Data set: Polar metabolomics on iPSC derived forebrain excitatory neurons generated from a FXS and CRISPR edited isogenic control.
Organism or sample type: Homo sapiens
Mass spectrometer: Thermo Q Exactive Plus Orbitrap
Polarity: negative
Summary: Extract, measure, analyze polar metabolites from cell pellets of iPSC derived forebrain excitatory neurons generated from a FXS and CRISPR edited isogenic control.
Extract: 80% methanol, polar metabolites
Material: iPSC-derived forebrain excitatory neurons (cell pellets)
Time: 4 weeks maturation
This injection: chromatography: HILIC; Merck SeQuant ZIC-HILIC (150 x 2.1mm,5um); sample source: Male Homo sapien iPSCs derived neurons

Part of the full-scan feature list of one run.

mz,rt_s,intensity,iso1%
134.046,14,5.2e5,-
134.046,21,5.3e5,-
107.035,25,7.2e6,-
106.040,36,1.6e7,-
166.053,41,1.3e6,-
134.046,43,4.7e5,-
166.053,50,1.4e6,-
94.979,50,7.9e5,-
134.046,52,4.8e5,-
134.046,59,4.7e5,7
106.040,60,1.5e7,-
83.024,60,3.6e6,-
145.051,60,2.8e6,-
134.035,60,1.3e6,-
117.020,62,2.9e5,-
106.040,65,1.4e7,-
131.035,68,1.8e6,-
134.046,68,4.5e5,-
166.053,71,1.3e6,-
134.046,78,4.4e5,-
134.046,85,4.2e5,-
106.040,87,1.3e7,-
107.035,87,6.2e6,-
107.035,92,4.6e6,-
134.046,101,4.3e5,-
106.040,103,1.3e7,-
107.035,103,6.3e6,-
166.053,103,1.3e6,-
117.020,103,2.6e5,-
885.551,111,1.1e6,52
838.562,111,8.8e5,48
810.531,111,6.9e5,43
812.546,111,3.0e5,39
836.546,111,2.7e5,61
117.020,111,2.4e5,-
339.200,112,4.1e5,22
325.184,113,1.3e6,18
766.541,113,8.5e5,40
485.283,113,5.7e5,34
788.546,113,4.4e5,51
279.163,113,2.4e5,-
265.148,113,3.3e6,13
311.296,113,4.0e5,24
333.171,113,2.5e5,24
311.169,114,2.2e6,20
297.153,114,1.3e6,16
750.546,114,3.3e5,49
283.264,114,3.9e7,20
277.145,116,9.4e5,16
297.244,116,4.3e5,19
269.249,116,3.1e5,17
536.505,116,1.1e6,41
255.233,117,5.2e7,17
336.327,117,1.1e6,27
447.135,117,1.0e6,24
820.573,117,7.9e5,45
564.537,117,3.7e5,48
792.541,117,3.6e5,46
818.557,117,3.1e5,56
241.217,117,4.9e5,18
269.131,118,7.2e5,14
299.259,118,2.6e5,21
227.201,119,3.2e6,15
248.080,119,3.7e5,-
355.168,119,2.5e5,24
269.212,120,6.8e5,19
794.556,120,5.5e5,49
374.245,120,2.3e6,20
281.249,120,4.2e5,-
236.096,121,5.2e6,8
213.186,121,2.8e5,-
282.280,121,2.8e5,-
249.186,121,2.5e5,19
293.176,123,3.1e6,20
199.170,123,1.3e6,12
271.228,123,4.9e5,16
263.142,123,2.7e5,18
269.140,123,1.0e6,17
265.157,123,2.6e5,-
528.310,124,1.1e6,-
249.149,124,6.0e5,-
265.108,124,3.6e5,-
185.154,124,2.9e5,-
161.060,126,3.0e5,-
237.149,126,4.1e5,-
529.314,126,3.3e5,-
468.129,127,1.5e8,21
937.267,127,4.0e6,39
134.046,127,1.2e6,5
209.154,127,1.1e6,14
136.050,127,8.0e5,-
171.138,127,4.4e5,-
763.562,127,2.7e5,44
500.279,127,1.3e6,30
253.145,128,1.4e6,15
87.044,128,4.5e5,-
174.980,128,2.5e5,-
157.122,130,1.1e6,10
204.089,131,8.2e5,-
87.044,133,5.7e5,-
221.082,133,5.4e5,-
452.279,133,2.8e5,19
136.050,134,5.8e5,-
143.107,134,3.7e5,-
375.181,138,2.7e5,23
199.115,140,7.2e5,10
242.176,141,2.0e6,15
307.133,143,2.5e5,12
83.024,144,2.7e6,4
82.040,144,7.7e5,-
415.140,144,2.4e5,25
398.087,146,4.7e6,16
109.039,146,2.6e6,-
91.029,146,1.6e6,-
90.008,146,7.0e5,-
207.012,146,2.4e5,-
215.092,147,2.4e5,-
129.055,148,1.7e6,8
213.963,148,1.3e6,8
93.033,148,5.7e5,-
171.102,148,3.6e5,-
115.075,150,2.5e5,-
135.044,151,4.1e6,10
283.119,151,6.4e5,10
119.906,151,4.9e5,-
917.481,151,4.2e5,62
224.894,153,1.1e6,-
222.897,153,1.1e6,-
118.898,153,2.8e5,-
116.906,154,4.7e7,1
160.896,154,1.3e7,2
164.890,154,4.5e6,3
226.891,154,4.0e5,-
118.898,154,3.1e5,-
120.900,156,1.6e7,1
92.927,156,2.7e5,-
83.024,157,1.8e6,-
82.040,158,8.3e5,-
87.044,158,4.0e5,-
398.087,160,4.2e6,15
109.039,160,3.1e6,-
91.029,160,2.1e6,-
121.051,160,1.5e6,6
148.051,160,1.4e6,8
130.040,160,1.4e6,-
134.035,160,1.3e6,-
136.051,160,1.1e6,7
90.008,160,9.6e5,-
150.066,160,9.5e5,-
80.964,160,5.0e5,-
117.020,160,3.9e5,-
171.011,160,3.8e5,-
83.024,161,2.8e6,-
149.000,161,1.1e6,7
180.033,164,7.1e5,7
140.950,166,4.4e5,-
142.948,166,3.3e5,-
166.053,170,1.1e6,-
106.040,173,1.3e7,-
121.051,173,1.3e6,-
105.045,173,1.0e6,7
83.024,174,2.4e6,-
98.948,180,2.8e6,-
118.040,180,1.4e6,-
100.945,180,8.8e5,-
117.020,180,3.0e5,-
222.099,180,3.0e5,12
82.945,187,1.6e6,-
84.942,189,2.4e6,-
94.979,189,7.2e5,-
82.945,192,1.3e7,-
84.942,192,8.9e6,-
121.028,192,8.2e5,-
86.939,193,2.0e6,-
82.945,196,3.0e7,1
353.049,196,1.8e6,21
126.929,196,3.7e5,-
84.942,199,2.0e7,1
134.035,199,9.9e5,-
128.926,199,4.4e5,-
126.935,200,8.3e7,2
106.040,200,1.4e7,-
130.929,200,1.0e7,3
107.035,200,7.3e6,5
109.039,200,2.7e6,-
131.035,200,1.7e6,-
91.029,200,1.6e6,-
121.051,200,1.3e6,6
92.024,200,1.2e6,-
120.056,200,1.2e6,10
148.051,200,1.2e6,-
105.045,200,1.1e6,-
122.035,200,9.7e5,-
136.051,200,9.0e5,-
82.040,200,8.9e5,-
90.008,200,8.3e5,-
80.964,200,4.9e5,-
94.003,200,3.8e5,-
116.024,200,3.5e5,-
117.020,200,2.8e5,-
128.927,202,3.1e5,-
82.945,203,2.8e7,-
116.927,206,2.9e5,-
166.053,209,1.1e6,-
166.053,215,1.2e6,-
106.040,216,9.7e6,-
129.055,216,3.9e5,-
83.024,219,2.7e6,-
109.039,219,2.6e6,-
91.029,219,1.8e6,-
118.040,219,1.5e6,-
134.035,219,1.1e6,-
148.051,219,1.1e6,-
105.045,219,1.1e6,-
82.028,219,9.6e5,6
120.056,221,1.2e6,-
133.991,226,2.9e5,-
134.035,229,9.5e5,-
168.066,231,7.0e5,9
152.001,231,2.6e5,-
134.046,239,4.7e5,-
106.040,242,1.1e7,-
166.053,244,1.2e6,-
106.040,252,1.0e7,-
94.979,252,7.9e5,-
134.035,254,8.7e5,-
92.974,258,9.2e6,-
94.971,258,3.4e6,-
220.101,261,4.8e5,-
92.974,266,1.5e7,3
110.975,268,1.9e6,-
106.040,271,1.3e7,-
107.035,271,6.4e6,-
91.029,271,1.6e6,-
134.035,271,1.1e6,-
114.055,273,1.0e6,-
75.007,273,9.2e5,-
218.103,276,4.5e6,10
134.046,276,4.0e5,-
82.028,277,1.0e6,-
82.040,277,6.2e5,-
121.051,279,1.3e6,-
123.055,279,6.6e5,-
117.020,279,2.5e5,-
128.932,280,6.9e5,-
82.953,283,6.9e5,-
84.950,284,2.5e5,-
166.053,289,1.1e6,-
249.049,297,3.2e5,-
237.124,298,8.1e5,-
164.071,299,2.1e7,10
106.040,299,8.7e6,-
94.989,299,2.0e6,-
147.044,299,9.5e5,-
148.051,300,1.0e6,-
351.133,300,5.4e5,21
108.019,302,4.9e5,-
169.097,302,3.6e5,-
91.029,305,1.1e6,-
89.023,310,2.7e6,-
160.061,310,2.7e5,-
166.053,313,1.2e6,-
106.040,315,8.5e6,-
91.029,316,1.1e6,-
130.086,316,6.5e5,-
89.023,319,6.3e6,4
166.053,319,1.1e6,-
146.965,320,1.3e6,-
134.046,325,3.4e5,-
106.040,326,7.5e6,-
146.965,326,2.1e6,-
121.051,326,8.1e5,-
209.948,329,9.9e5,11
322.069,331,4.9e5,8
130.086,335,4.2e6,9
128.034,335,4.3e5,-
196.072,336,1.9e7,9
154.061,336,5.7e5,6
110.071,336,3.9e5,-
91.029,341,1.3e6,-
105.045,341,8.3e5,-
110.071,341,3.7e5,-
196.063,341,3.2e5,-
152.082,341,2.9e5,-
79.955,342,4.1e5,-
109.039,343,1.9e6,-
237.104,343,5.2e5,13
238.089,343,4.9e5,-
237.101,343,3.5e5,-
106.040,345,1.1e7,5
83.024,345,1.8e6,-
94.979,345,1.5e6,-
91.029,345,1.1e6,-
122.975,345,8.5e5,-
134.071,345,2.7e5,-
237.091,346,8.7e7,8
475.190,346,3.4e6,19
128.034,346,3.2e6,5
114.055,346,5.8e5,-
259.073,346,5.0e5,-
79.955,346,4.0e5,-
434.172,347,5.3e6,18
130.086,349,2.9e7,7
89.023,349,6.9e5,-
132.056,351,2.4e6,-
109.039,351,1.9e6,-
81.044,351,4.8e5,-
93.033,355,4.9e5,-
109.039,356,1.8e6,-
497.173,357,2.0e6,19
148.043,358,5.0e5,-
203.082,359,3.9e6,10
411.057,359,3.0e5,15
106.980,359,2.8e5,-
134.035,361,8.7e5,7
123.055,361,4.6e5,-
322.069,361,5.2e5,8
225.064,364,2.6e5,-
146.045,366,1.9e6,6
166.053,366,9.1e5,-
416.098,368,5.8e5,-
106.040,371,6.4e6,-
204.089,377,4.0e5,-
134.046,378,4.2e5,-
166.053,382,1.1e6,-
80.964,382,4.1e5,-
237.091,385,1.9e6,10
106.040,387,8.5e6,-
91.029,387,1.1e6,-
121.051,387,1.0e6,-
130.040,387,9.6e5,7
120.056,387,9.1e5,7
122.035,387,7.3e5,-
93.008,387,4.1e5,-
255.133,397,3.3e5,13
116.071,398,1.7e7,6
116.073,401,4.3e5,-
237.091,403,1.1e6,8
91.029,404,7.7e5,-
251.101,408,2.6e5,10
130.086,411,2.1e6,-
76.969,411,6.7e5,-
172.957,411,5.2e5,-
94.979,413,2.6e6,-
128.009,413,5.5e5,-
93.033,413,4.9e5,-
134.046,413,4.1e5,-
114.055,414,2.7e7,6
169.097,414,3.4e5,-
237.124,416,6.7e5,-
180.066,417,2.6e6,10
202.048,418,3.4e5,-
216.099,423,4.2e6,9
170.996,423,2.0e6,-
130.086,427,1.7e6,-
122.975,431,2.6e5,-
130.040,434,6.3e5,9
135.029,439,1.8e6,4
166.053,439,9.2e5,-
91.029,439,6.2e5,-
164.038,442,4.0e5,-
197.807,447,4.2e6,3
195.810,447,3.3e6,-
162.838,447,1.7e6,-
201.801,447,4.6e5,-
106.040,450,7.2e6,6
107.035,450,3.5e6,4
132.056,450,1.8e6,8
160.841,450,1.7e6,-
145.051,450,1.6e6,8
109.039,450,1.5e6,-
131.035,450,1.3e6,8
83.024,450,1.2e6,-
91.029,450,8.5e5,-
148.051,450,8.5e5,-
121.051,450,8.1e5,6
157.051,450,8.1e5,10
133.051,450,7.5e5,-
134.035,450,7.2e5,-
171.067,450,7.2e5,-
122.035,450,7.1e5,-
118.040,450,7.0e5,7
163.062,450,6.6e5,-
136.051,450,6.4e5,-
159.067,450,6.3e5,-
90.008,450,6.2e5,-
130.040,450,6.2e5,7
215.032,450,6.0e5,-
175.062,450,5.1e5,-
105.045,450,4.9e5,-
186.078,450,4.9e5,-
150.066,450,4.4e5,-
147.067,450,4.3e5,-
124.050,450,4.2e5,-
82.040,450,4.1e5,-
81.044,450,3.9e5,-
189.077,450,3.9e5,-
172.062,450,3.9e5,-
93.008,450,3.8e5,-
162.066,450,3.7e5,-
